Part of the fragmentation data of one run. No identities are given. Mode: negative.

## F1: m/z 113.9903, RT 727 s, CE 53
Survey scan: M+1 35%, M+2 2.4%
64.968, 86
70.030, 100
94.963, 89

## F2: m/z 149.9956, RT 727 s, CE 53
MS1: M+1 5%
50.941, 57
54.630, 76
66.159, 80
66.637, 69
86.711, 77
89.287, 77
89.400, 67
91.975, 100

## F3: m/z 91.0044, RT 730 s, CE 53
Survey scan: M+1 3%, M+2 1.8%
52.662, 96
58.536, 87
61.298, 100
64.663, 93
79.723, 100
87.306, 93

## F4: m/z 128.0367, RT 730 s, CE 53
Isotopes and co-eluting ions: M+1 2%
50.820, 19
51.523, 17
67.219, 21
91.974, 38
110.259, 21
128.037, 100

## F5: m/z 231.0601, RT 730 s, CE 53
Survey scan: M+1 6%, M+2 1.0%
72.009, 35
74.025, 63
104.036, 100
231.060, 12

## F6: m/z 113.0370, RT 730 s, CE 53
68.996, 15
70.030, 5
84.991, 6
85.030, 10
95.026, 13
96.010, 8
113.037, 100

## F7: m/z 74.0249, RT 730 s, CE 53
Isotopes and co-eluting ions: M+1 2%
72.833, 2
74.025, 100

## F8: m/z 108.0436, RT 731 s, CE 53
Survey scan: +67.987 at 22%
56.956, 4
75.013, 63
77.029, 100
108.044, 56

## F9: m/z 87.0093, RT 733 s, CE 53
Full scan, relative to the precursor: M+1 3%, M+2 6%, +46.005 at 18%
87.009, 100

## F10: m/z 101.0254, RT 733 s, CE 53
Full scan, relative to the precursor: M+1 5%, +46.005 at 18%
59.014, 95
71.014, 57
73.030, 100
91.975, 29
101.025, 86

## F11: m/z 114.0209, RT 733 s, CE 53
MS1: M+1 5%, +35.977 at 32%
70.030, 100
71.014, 17
72.009, 9
85.976, 8
114.021, 33

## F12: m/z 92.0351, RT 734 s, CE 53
61.821, 8
68.181, 8
78.961, 8
83.500, 10
85.388, 8
90.309, 9
92.035, 100

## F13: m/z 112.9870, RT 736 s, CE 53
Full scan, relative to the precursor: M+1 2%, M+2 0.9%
68.996, 100
84.991, 33
85.030, 39
95.026, 33
96.010, 46

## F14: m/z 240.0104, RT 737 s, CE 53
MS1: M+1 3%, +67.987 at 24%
51.833, 47
60.742, 43
74.025, 59
91.975, 82
92.665, 55
94.803, 51
104.036, 100
154.391, 51
231.503, 49

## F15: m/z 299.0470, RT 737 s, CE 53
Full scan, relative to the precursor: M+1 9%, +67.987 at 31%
72.009, 33
74.025, 51
104.037, 100
108.983, 33
127.899, 39
147.174, 36
231.060, 53

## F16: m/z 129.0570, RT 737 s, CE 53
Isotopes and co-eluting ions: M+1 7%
57.723, 66
60.877, 62
64.500, 69
70.994, 76
95.414, 68
99.179, 73
105.869, 69
110.432, 74
125.221, 100

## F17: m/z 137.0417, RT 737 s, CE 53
69.932, 8
74.024, 16
88.870, 9
92.048, 100
93.036, 49
107.038, 9
113.004, 8
119.019, 17
137.042, 53

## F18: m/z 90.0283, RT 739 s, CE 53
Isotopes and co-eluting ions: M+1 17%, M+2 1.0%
71.254, 4
71.526, 4
71.530, 4
72.017, 6
76.663, 5
84.252, 3
88.032, 4
90.028, 100

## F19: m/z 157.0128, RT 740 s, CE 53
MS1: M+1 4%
61.710, 9
70.465, 9
86.920, 8
89.025, 100
91.974, 14

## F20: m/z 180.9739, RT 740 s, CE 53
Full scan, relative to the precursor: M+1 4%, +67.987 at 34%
79.096, 100
84.098, 89
137.859, 98
153.875, 96

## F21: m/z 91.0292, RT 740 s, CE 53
55.400, 29
66.416, 30
86.225, 35
91.029, 100

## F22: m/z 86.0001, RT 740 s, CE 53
55.521, 31
57.522, 22
86.000, 100

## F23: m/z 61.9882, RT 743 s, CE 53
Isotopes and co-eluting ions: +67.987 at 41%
61.988, 100

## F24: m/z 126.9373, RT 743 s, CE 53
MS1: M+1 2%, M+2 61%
50.822, 67
67.589, 72
75.024, 83
76.010, 76
82.947, 100
96.812, 79

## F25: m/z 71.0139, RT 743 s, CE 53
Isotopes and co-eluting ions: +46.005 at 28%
68.690, 39
71.014, 100

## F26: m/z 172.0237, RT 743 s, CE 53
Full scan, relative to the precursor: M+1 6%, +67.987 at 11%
52.157, 5
52.788, 6
53.958, 6
57.759, 6
58.607, 6
61.988, 100

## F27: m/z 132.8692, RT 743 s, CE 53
51.179, 9
60.447, 11
61.509, 10
62.166, 10
68.535, 11
69.410, 13
79.379, 10
89.045, 12
111.444, 13
132.869, 100

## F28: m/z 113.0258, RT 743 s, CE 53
68.996, 100
85.030, 61
91.975, 26
113.026, 36

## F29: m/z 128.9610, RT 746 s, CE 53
50.358, 76
67.700, 87
73.523, 94
83.752, 91
96.741, 100

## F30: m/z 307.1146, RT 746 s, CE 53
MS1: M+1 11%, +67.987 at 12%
60.943, 37
74.089, 41
75.924, 40
77.938, 39
122.098, 47
127.052, 48
145.064, 100
232.143, 38

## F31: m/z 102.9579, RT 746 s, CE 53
57.034, 52
59.014, 100
73.030, 75

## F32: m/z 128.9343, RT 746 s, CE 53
50.788, 39
53.288, 45
60.560, 46
69.862, 51
84.761, 46
84.944, 81
91.976, 100

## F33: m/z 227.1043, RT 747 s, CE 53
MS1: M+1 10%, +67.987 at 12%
96.919, 50
131.013, 69
155.084, 86
227.104, 100

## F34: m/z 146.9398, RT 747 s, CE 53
61.988, 100
87.927, 27
88.962, 26
89.025, 32

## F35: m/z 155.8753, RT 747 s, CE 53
57.976, 100
67.934, 13
91.974, 22
155.876, 24

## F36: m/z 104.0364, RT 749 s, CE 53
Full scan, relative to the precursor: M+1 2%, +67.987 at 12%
72.009, 44
74.025, 100
80.078, 7
104.037, 54

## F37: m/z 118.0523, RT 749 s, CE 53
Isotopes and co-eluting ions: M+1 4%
72.009, 54
72.284, 8
72.726, 9
74.025, 100
118.053, 26

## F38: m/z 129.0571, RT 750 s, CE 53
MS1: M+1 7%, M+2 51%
67.075, 49
70.030, 57
85.067, 74
110.855, 58
113.038, 74
114.021, 100
121.955, 57

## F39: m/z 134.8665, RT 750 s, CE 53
59.014, 22
72.993, 12
75.009, 69
134.867, 100

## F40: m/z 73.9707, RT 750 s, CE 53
55.266, 77
59.475, 79
73.971, 100

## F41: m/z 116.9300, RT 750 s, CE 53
58.040, 27
71.050, 36
73.030, 67
85.027, 30
99.927, 100
116.930, 46

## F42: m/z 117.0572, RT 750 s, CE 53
71.014, 50
99.927, 100
117.057, 79

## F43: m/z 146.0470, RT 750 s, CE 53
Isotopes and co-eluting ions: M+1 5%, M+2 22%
50.046, 34
60.079, 27
102.057, 100
123.123, 39

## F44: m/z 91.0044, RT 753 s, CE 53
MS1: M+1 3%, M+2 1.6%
59.571, 75
62.294, 89
79.575, 82
83.116, 100

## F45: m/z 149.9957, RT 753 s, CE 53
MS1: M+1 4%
52.553, 80
53.118, 65
53.594, 62
57.932, 62
73.425, 100
89.945, 85
111.314, 78
113.230, 89

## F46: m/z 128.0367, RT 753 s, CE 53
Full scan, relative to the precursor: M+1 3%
75.039, 32
81.873, 36
112.919, 38
128.037, 100

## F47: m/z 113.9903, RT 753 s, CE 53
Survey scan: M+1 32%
50.777, 72
55.523, 74
59.513, 70
67.867, 77
91.977, 100

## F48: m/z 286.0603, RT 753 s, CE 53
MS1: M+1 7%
79.958, 92
80.966, 24
91.975, 26
120.854, 21
122.979, 21
124.009, 100
180.090, 19

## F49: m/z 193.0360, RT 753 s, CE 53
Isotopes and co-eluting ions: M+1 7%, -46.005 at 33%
53.972, 74
89.097, 93
90.086, 82
91.975, 81
154.082, 100

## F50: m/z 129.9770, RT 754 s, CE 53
57.898, 32
61.988, 100
70.061, 33
72.663, 37
82.367, 40
120.721, 49

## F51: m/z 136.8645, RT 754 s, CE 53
50.162, 18
56.255, 22
62.670, 21
68.608, 21
73.622, 22
92.049, 65
93.036, 100
95.318, 23
110.625, 22
136.864, 76

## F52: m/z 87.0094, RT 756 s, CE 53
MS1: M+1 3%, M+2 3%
54.448, 12
58.755, 12
59.904, 12
73.810, 14
87.009, 100

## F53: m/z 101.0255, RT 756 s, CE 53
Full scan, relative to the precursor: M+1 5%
59.014, 41
73.030, 100
99.033, 24
101.026, 40

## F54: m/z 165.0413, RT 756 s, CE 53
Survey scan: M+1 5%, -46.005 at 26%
53.395, 17
59.014, 24
75.009, 100
77.122, 24
108.375, 18
108.465, 24
115.490, 20
120.321, 22
162.536, 24
165.042, 47

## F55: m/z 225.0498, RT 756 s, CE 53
72.009, 60
91.975, 22
111.850, 18
144.066, 23
150.018, 26
163.212, 22
181.061, 51
225.050, 100

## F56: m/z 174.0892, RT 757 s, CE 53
61.988, 97
63.902, 5
76.967, 6
131.084, 100

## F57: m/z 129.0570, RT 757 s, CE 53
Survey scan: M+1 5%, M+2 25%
54.887, 74
55.324, 74
69.285, 68
76.502, 80
85.067, 100
92.125, 91

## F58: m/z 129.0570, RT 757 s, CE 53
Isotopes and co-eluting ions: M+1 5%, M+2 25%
59.982, 46
62.120, 45
69.551, 46
76.348, 48
85.067, 100
113.036, 54

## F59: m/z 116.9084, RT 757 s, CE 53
53.075, 34
71.050, 55
99.927, 100

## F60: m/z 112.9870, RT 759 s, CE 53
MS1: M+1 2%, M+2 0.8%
54.021, 12
64.886, 14
68.996, 100
84.991, 14
85.030, 39

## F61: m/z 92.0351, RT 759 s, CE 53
56.809, 9
58.642, 9
76.660, 11
84.138, 11
92.035, 100

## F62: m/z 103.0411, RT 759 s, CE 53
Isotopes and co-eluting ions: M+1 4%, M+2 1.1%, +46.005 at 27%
57.034, 67
59.014, 60
73.030, 76
103.041, 100

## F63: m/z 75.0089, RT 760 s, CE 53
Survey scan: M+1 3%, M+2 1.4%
64.167, 7
75.009, 100

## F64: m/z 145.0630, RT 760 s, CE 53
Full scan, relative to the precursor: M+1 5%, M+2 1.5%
58.030, 36
109.042, 42
127.053, 82
136.995, 39
145.063, 100

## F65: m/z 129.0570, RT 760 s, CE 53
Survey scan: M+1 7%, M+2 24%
62.950, 91
84.944, 100
91.971, 94
92.915, 98
129.058, 85

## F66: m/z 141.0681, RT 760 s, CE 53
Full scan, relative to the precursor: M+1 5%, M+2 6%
55.511, 32
60.029, 35
81.693, 41
85.041, 47
141.068, 100

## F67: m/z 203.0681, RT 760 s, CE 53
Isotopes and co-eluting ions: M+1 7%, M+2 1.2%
53.042, 32
74.025, 100
85.870, 40
91.973, 51
119.063, 48
120.034, 39
129.040, 63
183.032, 46
197.206, 44

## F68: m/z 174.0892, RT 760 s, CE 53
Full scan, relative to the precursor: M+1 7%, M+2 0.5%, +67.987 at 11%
58.574, 10
59.298, 9
105.212, 8
131.084, 37
132.088, 100
166.014, 10

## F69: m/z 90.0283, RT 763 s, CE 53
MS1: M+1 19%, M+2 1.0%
52.549, 4
54.134, 3
74.972, 4
90.029, 100

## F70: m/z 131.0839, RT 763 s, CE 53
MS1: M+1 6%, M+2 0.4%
69.278, 59
74.931, 52
88.041, 100
91.976, 65

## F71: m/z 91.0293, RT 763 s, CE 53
50.091, 31
51.264, 27
53.685, 26
63.759, 28
70.450, 30
72.120, 29
72.633, 34
91.029, 100

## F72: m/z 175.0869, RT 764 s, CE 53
131.084, 28
132.088, 100

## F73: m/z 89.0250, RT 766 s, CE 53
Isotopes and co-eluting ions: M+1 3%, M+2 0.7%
71.014, 3
87.009, 2
89.025, 100

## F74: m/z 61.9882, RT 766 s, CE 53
55.944, 1
61.988, 100

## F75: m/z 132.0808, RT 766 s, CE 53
53.575, 27
56.112, 25
59.178, 26
69.348, 34
72.671, 26
88.041, 100
91.976, 38
104.740, 31
116.683, 32

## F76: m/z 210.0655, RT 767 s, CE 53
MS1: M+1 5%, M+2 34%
51.113, 53
54.284, 64
57.890, 51
64.629, 71
64.896, 57
94.182, 58
98.501, 60
131.084, 100

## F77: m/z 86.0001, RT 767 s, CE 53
73.424, 27
81.984, 27
86.000, 100

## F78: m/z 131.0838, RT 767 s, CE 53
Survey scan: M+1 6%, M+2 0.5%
50.314, 15
53.389, 13
55.227, 15
57.285, 15
57.440, 14
69.329, 16
71.014, 51
71.410, 15
95.700, 15
115.005, 100

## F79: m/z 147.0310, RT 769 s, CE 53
55.204, 47
59.326, 65
61.988, 100
62.586, 50
78.172, 52
87.926, 85
102.430, 69
114.584, 62

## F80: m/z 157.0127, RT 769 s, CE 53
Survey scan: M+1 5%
53.565, 13
59.699, 14
74.712, 15
77.498, 15
89.025, 100
105.550, 16

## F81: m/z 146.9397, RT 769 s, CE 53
52.026, 45
59.615, 59
61.988, 100
69.112, 55
70.748, 50
71.297, 56
81.225, 62
93.444, 61

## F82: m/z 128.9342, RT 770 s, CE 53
51.064, 59
84.944, 100
86.705, 58
91.975, 67
101.657, 69
113.365, 69
119.700, 60

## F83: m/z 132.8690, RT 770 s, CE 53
58.594, 15
60.304, 16
84.756, 15
91.976, 22
95.681, 17
109.114, 18
132.869, 100

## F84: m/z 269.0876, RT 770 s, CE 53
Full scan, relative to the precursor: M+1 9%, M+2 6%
50.772, 23
56.815, 24
57.439, 32
59.996, 28
67.552, 27
78.079, 31
78.754, 31
80.223, 27
80.619, 28
89.025, 100
96.136, 33
179.324, 30
208.335, 30
220.286, 30

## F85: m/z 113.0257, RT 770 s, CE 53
51.744, 16
54.531, 15
55.111, 18
68.996, 100
80.500, 19
85.030, 37
95.892, 20

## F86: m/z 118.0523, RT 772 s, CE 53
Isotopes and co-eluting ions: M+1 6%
54.981, 8
72.009, 39
74.025, 100
118.052, 36

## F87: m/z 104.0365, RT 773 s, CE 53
72.009, 62
74.025, 100
101.094, 18
104.037, 49

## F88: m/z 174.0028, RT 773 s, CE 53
61.988, 30
131.084, 100

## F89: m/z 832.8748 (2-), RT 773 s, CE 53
131.083, 14
131.414, 12
312.131, 23
373.682, 17
434.943, 19
832.877, 100
844.932, 20
1169.333, 25

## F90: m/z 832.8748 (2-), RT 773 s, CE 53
130.779, 9
131.084, 23
226.421, 13
309.517, 14
312.132, 16
318.419, 15
350.306, 16
426.931, 16
437.753, 21
832.882, 100
1402.362, 28

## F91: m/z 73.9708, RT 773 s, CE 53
63.764, 100

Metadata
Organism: Rattus norvegicus
Instrument: Thermo Q Exactive Orbitrap
Preparation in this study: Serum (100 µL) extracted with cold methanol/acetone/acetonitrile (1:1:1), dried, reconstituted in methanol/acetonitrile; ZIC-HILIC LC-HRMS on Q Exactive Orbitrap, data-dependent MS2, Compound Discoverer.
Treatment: fluoxetine
Material: serum
Health: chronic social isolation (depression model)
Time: 3 weeks treatment
Dose: 15 mg/kg/day
Data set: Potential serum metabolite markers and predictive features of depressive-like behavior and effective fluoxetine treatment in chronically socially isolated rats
